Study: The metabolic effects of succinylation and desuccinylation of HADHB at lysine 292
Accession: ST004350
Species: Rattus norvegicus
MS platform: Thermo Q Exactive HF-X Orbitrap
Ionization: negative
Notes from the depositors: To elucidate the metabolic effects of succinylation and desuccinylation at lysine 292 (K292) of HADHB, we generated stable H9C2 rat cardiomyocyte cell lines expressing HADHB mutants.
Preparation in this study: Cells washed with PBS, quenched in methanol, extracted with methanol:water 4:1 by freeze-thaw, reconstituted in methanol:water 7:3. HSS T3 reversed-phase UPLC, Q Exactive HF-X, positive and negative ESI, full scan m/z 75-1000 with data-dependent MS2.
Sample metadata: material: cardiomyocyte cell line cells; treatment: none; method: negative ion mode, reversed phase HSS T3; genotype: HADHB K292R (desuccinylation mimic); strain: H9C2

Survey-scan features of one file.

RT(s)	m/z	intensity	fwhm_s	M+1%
405	392.2870	7.9e5	4	-
405	241.2164	6.9e5	10	-
405	211.1700	6.9e5	4	-
405	197.0200	5.9e5	5	-
405	101.0598	5.4e5	10	-
405	159.0291	4.9e5	5	-
406	582.5201	3.7e6	5	-
406	510.4956	3.5e6	5	-
406	509.4892	2.3e6	4	-
406	560.4884	1.4e6	4	-
406	581.5153	9.3e5	5	-
406	133.0500	8.8e5	6	-
406	341.2695	6.5e5	10	-
406	267.1597	5.9e5	4	-
406	269.2482	4.6e5	4	-
407	617.2721	1.8e6	13	35
407	323.1863	1.0e6	6	-
407	447.0640	1.0e6	10	-
407	460.2830	8.7e5	4	-
407	232.9753	7.7e5	4	-
407	257.2114	7.3e5	5	-
407	88.0028	4.6e5	6	-
407	353.1083	2.8e6	6	-
407	383.2066	2.0e6	4	-
407	335.2953	1.8e6	11	-
407	354.1110	1.2e6	4	-
407	391.0648	1.2e6	12	-
407	279.0908	1.1e6	7	-
407	263.1649	8.5e5	10	-
407	372.2759	6.6e5	7	-
407	229.2135	5.5e5	4	-
407	245.1752	4.7e5	4	-
408	271.1925	1.3e6	8	-
408	102.0186	1.0e6	27	-
408	307.2056	1.0e6	4	-
408	371.1201	9.2e5	4	-
408	433.0326	8.2e5	9	-
408	337.1319	5.9e5	3	-
408	131.0703	5.8e5	4	-
409	312.2247	1.0e6	7	-
